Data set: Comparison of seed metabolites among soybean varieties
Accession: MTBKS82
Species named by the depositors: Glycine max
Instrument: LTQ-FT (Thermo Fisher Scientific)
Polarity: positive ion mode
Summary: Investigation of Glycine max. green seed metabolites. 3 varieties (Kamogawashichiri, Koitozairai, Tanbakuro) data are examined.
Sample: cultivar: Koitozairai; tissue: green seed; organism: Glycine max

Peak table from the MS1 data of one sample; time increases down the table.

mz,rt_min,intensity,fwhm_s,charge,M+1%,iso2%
376.019,48.15,2.5e3,73,-,-,-
778.517,48.15,1.4e3,64,-,-,-
378.051,48.15,9.3e2,66,-,-,-
1123.430,48.15,8.3e2,18,-,-,-
379.038,48.19,4.5e3,254,-,-,-
609.295,48.19,2.8e3,165,-,-,-
1118.596,48.19,1.3e3,46,-,-,-
188.017,48.19,1.2e3,130,-,-,-
610.308,48.19,1.1e3,18,-,-,-
1139.526,48.19,9.7e2,16,1,73,-
810.347,48.19,8.3e2,49,-,-,-
378.006,48.19,8.2e2,49,-,-,-
1119.695,48.23,3.4e3,29,1,40,-
726.508,48.23,3.3e3,226,-,-,-
1139.700,48.23,3.1e3,181,1,76,-
1118.779,48.23,2.8e3,205,-,-,-
625.458,48.23,2.0e3,62,-,-,-
1120.758,48.23,1.9e3,39,-,-,-
1123.822,48.23,1.5e3,47,-,-,-
370.258,48.23,1.2e3,107,-,-,-
779.585,48.23,1.2e3,26,-,-,-
871.628,48.23,1.0e3,23,-,-,-
1118.551,48.23,9.1e2,45,-,-,-
1141.748,48.23,8.0e2,34,-,-,-
376.015,48.23,7.5e2,16,-,-,-
1140.618,48.28,2.5e3,271,1,46,-
1102.643,48.28,1.3e3,41,-,-,-
117.589,48.28,7.9e2,35,-,-,-
308.001,48.32,1.3e3,29,-,-,-
380.022,48.32,1.2e3,43,-,-,-
1102.628,48.32,1.2e3,28,-,-,-
810.962,48.32,1.0e3,53,-,-,-
702.524,48.32,1.0e3,24,-,-,-
609.269,48.37,1.3e3,112,-,-,-
1124.827,48.37,1.3e3,73,-,-,-
710.449,48.37,9.2e2,13,-,-,-
189.015,48.37,8.4e2,52,-,-,-
740.486,48.41,3.2e3,110,-,-,-
1133.709,48.41,2.0e3,99,-,-,-
541.281,48.41,1.5e3,8,-,-,-
1132.612,48.41,8.4e2,32,-,-,-
872.552,48.41,7.2e2,11,-,-,-
382.029,48.46,1.4e3,57,-,-,-
1139.488,48.46,7.4e2,27,-,-,-
741.451,48.55,1.0e3,65,-,-,-
1139.787,48.55,8.6e2,40,-,-,-
377.041,48.59,2.3e3,37,-,-,-
378.030,48.63,1.9e3,16,-,-,-
862.328,48.63,1.6e3,19,-,-,-
1133.625,48.63,1.0e3,27,-,-,-
778.478,48.63,9.2e2,46,-,-,-
1118.577,48.63,9.2e2,16,-,-,-
872.631,48.63,8.6e2,21,-,-,-
1125.767,48.68,7.4e2,27,-,-,-
1125.627,48.68,7.3e2,19,-,-,-
236.184,48.72,3.0e3,29,-,-,-
740.568,48.72,1.3e3,37,-,-,-
1102.637,48.72,1.1e3,29,-,-,-
236.179,48.72,8.4e2,29,-,-,-
607.266,48.77,1.4e3,27,-,-,-
607.292,48.77,1.1e3,21,-,-,-
1123.710,48.86,6.3e3,266,-,-,-
1125.714,48.86,1.5e3,40,-,-,-
1123.867,48.86,8.6e2,24,-,-,-
1123.593,48.90,2.1e3,189,-,-,-
1494.670,48.90,1.8e3,88,-,-,-
1120.755,48.90,1.7e3,27,-,-,-
608.294,48.90,1.3e3,32,-,-,-
1118.869,48.90,1.2e3,55,-,-,-
1118.645,48.90,1.2e3,22,-,-,-
391.297,48.90,9.5e2,27,-,-,-
702.526,48.90,9.3e2,29,-,-,-
304.639,48.90,8.3e2,76,-,-,-
728.523,48.95,1.8e3,48,-,-,-
741.472,48.95,9.9e2,58,-,-,-
810.459,48.95,8.2e2,54,-,-,-
376.019,48.99,2.2e3,27,-,-,-
762.529,48.99,1.9e3,46,-,-,-
1118.858,48.99,1.2e3,24,-,-,-
1104.708,48.99,1.0e3,54,-,-,-
702.507,49.04,5.6e3,463,-,-,-
1118.598,49.04,1.3e3,24,-,-,-
871.474,49.04,8.8e2,24,-,-,-
782.570,49.08,1.8e3,154,-,-,-
309.998,49.08,1.3e3,89,-,-,-
871.540,49.08,1.2e3,22,-,-,-
778.515,49.08,9.2e2,106,-,-,-
625.293,49.08,8.6e2,46,-,-,-
379.032,49.08,8.5e2,46,-,-,-
1101.832,49.12,1.0e3,92,-,-,-
1124.788,49.12,9.6e2,30,-,-,-
783.574,49.21,1.2e3,16,-,-,-
1126.686,49.26,1.6e3,16,-,-,-
810.942,49.26,1.1e3,218,-,-,-
550.830,49.26,9.2e2,24,-,-,-
376.019,49.30,2.4e3,19,-,-,-
1101.612,49.30,1.9e3,92,-,-,-
551.352,49.30,8.0e2,16,-,-,-
380.022,49.35,1.3e3,101,-,-,-
1101.641,49.35,1.3e3,19,-,-,-
304.641,49.35,1.2e3,87,-,-,-
117.589,49.35,8.8e2,27,-,-,-
280.263,49.39,4.0e3,14,-,-,-
469.354,49.39,2.4e3,177,-,-,-
235.173,49.39,2.0e3,22,-,-,-
559.342,49.39,1.0e3,95,-,-,-
810.395,49.39,1.0e3,35,-,-,-
376.054,49.39,8.8e2,81,-,-,-
559.352,49.44,1.2e3,49,-,-,-
1141.708,49.44,1.2e3,202,-,-,-
871.602,49.44,1.1e3,35,-,-,-
709.499,49.44,1.0e3,84,-,-,-
378.006,49.44,9.3e2,38,-,-,-
1119.644,49.49,1.0e3,35,-,-,-
1141.616,49.49,9.2e2,52,-,-,-
611.288,49.49,9.1e2,35,-,-,-
376.009,49.49,7.3e2,106,-,-,-
685.498,49.49,7.1e2,49,-,-,-
732.563,49.53,1.8e3,25,-,-,-
968.595,49.53,1.4e3,22,-,-,-
378.016,49.58,2.6e3,49,-,-,-
376.019,49.58,2.3e3,74,-,-,-
391.288,49.58,1.7e3,46,-,-,-
740.568,49.58,1.4e3,57,-,-,-
607.265,49.58,1.2e3,74,-,-,-
740.431,49.58,7.8e2,27,-,-,-
703.510,49.62,2.6e3,227,-,-,-
1120.757,49.62,1.6e3,38,-,-,-
1133.657,49.62,1.4e3,73,-,-,-
1132.567,49.62,1.1e3,78,-,-,-
872.477,49.62,1.0e3,11,-,-,-
741.450,49.62,9.2e2,25,-,-,-
561.821,49.62,8.4e2,27,-,-,-
541.281,49.67,2.3e3,60,-,-,-
1146.755,49.67,1.5e3,27,-,-,-
733.567,49.67,1.4e3,30,-,-,-
378.049,49.71,9.6e2,77,-,-,-
810.852,49.71,7.6e2,25,-,-,-
1119.639,49.76,1.0e3,30,-,-,-
1139.782,49.76,1.0e3,22,-,-,-
1140.704,49.80,2.1e3,33,-,-,-
377.043,49.80,1.8e3,33,-,-,-
872.555,49.80,9.6e2,27,-,-,-
117.590,49.80,8.0e2,19,-,-,-
1124.790,49.85,1.2e3,25,-,-,-
1147.756,49.85,1.1e3,16,-,-,-
1118.596,49.85,8.8e2,35,-,-,-
1123.431,49.85,8.8e2,30,-,-,-
1140.527,49.85,8.3e2,22,-,-,-
1132.879,49.89,9.9e2,70,-,-,-
1141.750,49.89,9.5e2,35,-,-,-
189.015,49.89,7.5e2,27,-,-,-
117.589,49.94,8.0e2,60,-,-,-
1101.789,49.98,1.9e3,74,-,-,-
1132.614,49.98,1.0e3,19,-,-,-
702.472,49.98,8.8e2,55,-,-,-
609.242,49.98,7.6e2,60,-,-,-
378.015,50.08,2.3e3,11,-,-,-
1135.751,50.12,1.6e3,22,-,-,-
716.543,50.12,1.5e3,46,-,-,-
871.471,50.12,8.6e2,22,-,-,-
811.919,50.17,1.4e3,63,-,-,-
686.452,50.17,8.1e2,38,-,-,-
1132.792,50.21,2.2e3,358,-,-,-
871.553,50.21,1.3e3,60,-,-,-
1118.648,50.21,1.1e3,22,-,-,-
574.492,50.21,9.3e2,27,-,-,-
378.038,50.26,3.1e3,63,-,-,-
727.511,50.26,1.7e3,46,-,-,-
810.394,50.26,1.0e3,41,-,-,-
1125.762,50.26,9.6e2,41,-,-,-
716.559,50.30,1.1e3,107,-,-,-
378.015,50.35,2.3e3,16,-,-,-
1102.640,50.35,9.3e2,22,-,-,-
740.446,50.35,8.9e2,27,-,-,-
741.568,50.35,7.9e2,25,-,-,-
711.496,50.39,2.1e3,58,-,-,-
1101.870,50.39,7.4e2,25,-,-,-
1133.710,50.44,2.0e3,49,1,42,-
378.030,50.44,1.7e3,11,-,-,-
741.541,50.44,1.1e3,22,-,-,-
1118.600,50.49,9.0e2,58,-,-,-
686.517,50.49,7.2e2,25,-,-,-
1139.615,50.53,3.6e3,296,-,-,-
833.518,50.53,1.7e3,103,-,-,-
745.485,50.53,9.1e2,14,-,-,-
763.532,50.53,8.8e2,33,-,-,-
379.030,50.53,7.9e2,22,-,-,-
810.829,50.53,7.6e2,25,-,-,-
378.015,50.58,2.2e3,14,-,-,-
1140.527,50.58,1.0e3,30,-,-,-
872.554,50.58,9.8e2,25,-,-,-
376.019,50.62,2.0e3,19,-,-,-
716.507,50.62,1.1e3,77,-,-,-
871.498,50.62,9.6e2,30,-,-,-
1139.785,50.62,9.1e2,19,1,62,-
1119.864,50.62,8.3e2,66,-,-,-
1123.735,50.67,2.9e3,158,-,-,-
1119.555,50.67,1.2e3,30,-,-,-
685.433,50.67,7.8e2,25,-,-,-
1140.746,50.72,1.9e3,247,-,-,-
117.589,50.72,1.2e3,19,-,-,-
810.461,50.72,7.6e2,25,-,-,-
1118.473,50.76,8.5e2,17,-,-,-
378.015,50.81,2.3e3,17,-,-,-
796.594,50.81,1.8e3,47,-,-,-
871.471,50.81,9.5e2,36,-,-,-
569.818,50.81,7.9e2,41,-,-,-
1123.790,50.85,1.3e3,28,1,66,-
304.640,50.85,1.1e3,61,-,-,-
810.896,50.85,7.8e2,33,-,-,-
717.527,50.90,4.5e3,161,-,-,-
1124.741,50.90,2.2e3,112,-,-,-
810.348,50.90,1.3e3,30,-,-,-
559.854,50.90,8.3e2,25,-,-,-
378.039,50.95,3.8e3,33,-,-,-
1132.613,50.95,1.2e3,58,-,-,-
1139.522,50.95,1.1e3,87,-,-,-
569.806,50.95,1.0e3,85,-,-,-
702.474,50.95,9.5e2,55,-,-,-
778.566,50.95,8.8e2,17,-,-,-
1118.778,50.99,2.6e3,19,-,-,-
711.460,50.99,1.3e3,41,-,-,-
379.032,50.99,1.1e3,19,-,-,-
783.573,50.99,1.1e3,41,-,-,-
685.499,50.99,8.9e2,11,-,-,-
1132.708,51.13,2.6e3,28,-,-,-
378.016,51.13,2.5e3,33,-,-,-
470.358,51.13,1.2e3,25,-,-,-
1123.432,51.13,1.1e3,44,-,-,-
189.015,51.13,9.2e2,19,-,-,-
718.530,51.18,1.2e3,63,-,-,-
716.454,51.18,1.2e3,96,-,-,-
626.279,51.18,1.1e3,27,-,-,-
1132.654,51.22,1.7e3,145,-,-,-
794.560,51.22,1.6e3,38,-,-,-
794.495,51.22,1.1e3,16,-,-,-
1118.576,51.22,9.9e2,25,-,-,-
1139.786,51.22,9.3e2,35,-,-,-
810.961,51.22,8.3e2,19,-,-,-
117.590,51.22,7.6e2,22,-,-,-
1133.794,51.27,1.5e3,153,-,-,-
685.450,51.27,1.3e3,30,-,-,-
541.282,51.27,1.2e3,49,-,-,-
1119.555,51.27,1.0e3,92,-,-,-
1123.407,51.27,7.4e2,22,-,-,-
1139.700,51.31,2.5e3,197,-,-,-
716.508,51.31,1.5e3,87,-,-,-
551.853,51.31,1.4e3,30,-,-,-
304.640,51.31,1.4e3,36,-,-,-
308.000,51.31,1.3e3,55,-,-,-
794.535,51.31,1.2e3,52,-,-,-
378.007,51.31,1.0e3,57,-,-,-
1132.569,51.31,1.0e3,82,-,-,-
1133.616,51.31,8.3e2,22,-,-,-
117.589,51.31,7.6e2,33,-,-,-
1104.707,51.36,1.7e3,79,-,-,-
382.029,51.36,1.5e3,24,-,-,-
872.554,51.36,1.2e3,63,-,-,-
376.019,51.40,2.6e3,46,-,-,-
687.496,51.40,2.0e3,150,-,-,-
1141.619,51.40,1.2e3,41,-,-,-
711.459,51.40,1.0e3,27,-,-,-
871.498,51.40,9.6e2,16,-,-,-
685.499,51.40,8.7e2,71,-,-,-
794.601,51.45,1.2e3,22,-,-,-
740.532,51.45,1.1e3,19,-,-,-
610.261,51.45,8.7e2,57,-,-,-
1140.523,51.45,8.3e2,35,-,-,-
1118.645,51.49,1.5e3,19,-,-,-
1133.834,51.49,1.4e3,74,-,-,-
559.844,51.49,8.4e2,24,-,-,-
716.489,51.54,1.7e3,104,-,-,-
1101.788,51.58,2.2e3,92,-,-,-
757.558,51.58,1.8e3,93,-,-,-
615.514,51.58,1.6e3,60,-,-,-
1102.580,51.58,1.3e3,93,-,-,-
1123.823,51.58,1.0e3,35,-,-,-
1118.778,51.63,3.8e3,117,-,-,-
778.554,51.63,3.8e3,62,-,-,-
1118.817,51.63,3.1e3,87,1,49,-
609.266,51.63,1.4e3,183,-,-,-
379.030,51.63,9.9e2,41,-,-,-
304.639,51.63,8.8e2,57,-,-,-
794.621,51.63,8.6e2,22,-,-,-
1101.610,51.67,2.3e3,120,1,60,-
656.524,51.67,1.5e3,57,-,-,-
1101.832,51.67,1.4e3,32,-,-,-
380.022,51.67,1.3e3,49,-,-,-
615.447,51.67,1.2e3,60,-,-,-
686.450,51.67,9.4e2,65,-,-,-
778.501,51.67,8.5e2,30,-,-,-
1118.901,51.67,8.1e2,27,-,-,-
810.396,51.67,7.8e2,49,-,-,-
616.465,51.67,7.3e2,30,-,-,-
1118.634,51.72,2.1e3,117,1,73,-
379.043,51.72,1.6e3,24,-,-,-
559.342,51.72,1.2e3,52,-,-,-
1120.787,51.72,1.1e3,19,-,-,-
607.265,51.72,9.2e2,62,-,-,-
810.325,51.72,8.4e2,19,-,-,-
810.348,51.72,7.4e2,16,-,-,-
956.606,51.76,7.6e2,19,-,-,-
756.554,51.81,4.4e3,161,-,-,-
391.284,51.81,1.8e3,81,-,-,-
740.523,51.81,1.6e3,24,-,-,-
377.044,51.81,1.5e3,82,-,-,-
1118.860,51.81,1.4e3,103,-,-,-
304.641,51.81,1.1e3,33,-,-,-
699.595,51.81,8.7e2,16,-,-,-
235.159,51.81,7.7e2,19,-,-,-
609.295,51.85,2.2e3,204,-,-,-
1101.577,51.85,1.8e3,65,-,-,-
1146.755,51.85,1.7e3,79,1,80,-
559.353,51.85,1.6e3,73,-,-,-
777.575,51.85,1.0e3,38,-,-,-
1103.756,51.85,1.0e3,46,-,-,-
391.288,51.85,9.7e2,33,-,-,-
609.243,51.85,8.8e2,33,-,-,-
599.410,51.90,3.6e3,52,-,-,-
378.015,51.90,2.7e3,11,-,-,-
1119.781,51.90,2.2e3,73,-,-,-
615.473,51.90,1.9e3,46,-,-,-
956.652,51.90,1.3e3,43,-,-,-
1118.550,51.90,1.2e3,237,-,-,-
777.510,51.90,1.1e3,46,-,-,-
188.018,51.90,1.0e3,19,-,-,-
957.611,51.90,8.3e2,22,-,-,-
956.676,51.90,8.1e2,30,-,-,-
377.033,51.90,7.2e2,27,-,-,-
956.631,51.94,5.2e3,46,1,62,-
939.604,51.94,3.3e3,41,1,50,-
1118.598,51.94,1.6e3,57,-,-,-
188.017,51.94,1.5e3,60,-,-,-
308.001,51.94,1.5e3,52,-,-,-
756.578,51.94,1.0e3,19,-,-,-
1119.818,51.99,1.6e3,131,-,-,-
956.570,51.99,1.5e3,33,-,-,-
1121.645,51.99,9.0e2,49,-,-,-
559.855,51.99,7.6e2,33,-,-,-
376.019,52.03,2.7e3,68,1,19,-
1119.871,52.03,1.3e3,24,-,-,-
376.053,52.03,9.5e2,115,-,-,-
615.524,52.08,9.3e2,65,-,-,-
711.459,52.08,7.2e2,46,-,-,-
1102.537,52.13,1.5e3,109,-,-,-
1139.485,52.13,8.4e2,19,-,-,-
1103.616,52.13,8.2e2,38,-,-,-
378.038,52.17,3.4e3,19,-,-,-
309.998,52.17,1.4e3,98,-,-,-
489.278,52.17,9.7e2,14,-,-,-
1102.835,52.17,8.2e2,62,-,-,-
376.028,52.22,4.5e3,1327,-,-,-
1120.695,52.22,1.3e3,22,-,-,-
117.589,52.22,1.2e3,46,-,-,-
376.054,52.22,1.0e3,33,-,-,-
1125.560,52.22,8.8e2,52,-,-,-
378.016,52.26,2.9e3,44,-,-,-
380.023,52.26,1.5e3,125,-,-,-
1133.707,52.31,9.0e2,63,1,76,-
685.434,52.31,8.1e2,27,-,-,-
189.015,52.31,7.4e2,30,-,-,-
709.446,52.35,9.9e2,52,-,-,-
873.557,52.35,8.1e2,30,-,-,-
376.010,52.40,8.6e2,71,-,-,-
1124.790,52.40,8.6e2,33,-,-,-
379.031,52.40,8.4e2,44,-,-,-
810.874,52.44,1.2e3,71,-,-,-
1123.590,52.49,2.7e3,52,-,-,-
1123.865,52.49,9.4e2,16,-,-,-
1132.657,52.62,7.8e2,25,-,-,-
1102.634,52.67,1.3e3,25,-,-,-
436.288,52.67,1.0e3,87,-,-,-
762.529,52.67,9.5e2,41,-,-,-
379.039,52.72,4.6e3,230,-,-,-
607.266,52.72,1.4e3,19,-,-,-
309.998,52.72,1.1e3,27,-,-,-
727.510,52.72,1.1e3,19,-,-,-
570.827,52.72,1.1e3,22,-,-,-
117.589,52.72,9.3e2,60,-,-,-
1119.589,52.72,7.4e2,19,-,-,-
188.017,52.76,1.2e3,46,-,-,-
377.031,52.76,9.8e2,28,-,-,-
1119.694,52.81,2.9e3,25,-,-,-
378.030,52.81,2.4e3,22,-,-,-
960.663,52.85,1.3e3,14,-,-,-
378.039,52.90,4.0e3,33,-,-,-
378.016,52.90,2.8e3,41,-,-,-
236.179,52.90,1.1e3,47,-,-,-
1125.594,52.90,9.3e2,44,-,-,-
871.452,52.90,8.3e2,33,-,-,-
1146.755,52.95,9.9e2,33,-,-,-
376.019,52.99,2.7e3,65,-,-,-
435.775,52.99,1.4e3,124,2,67,-
810.349,52.99,1.2e3,11,-,-,-
117.589,52.99,1.1e3,16,-,-,-
1103.758,52.99,9.5e2,44,-,-,-
117.590,52.99,8.5e2,41,-,-,-
1119.600,52.99,8.4e2,16,-,-,-
1140.792,52.99,7.2e2,30,-,-,-
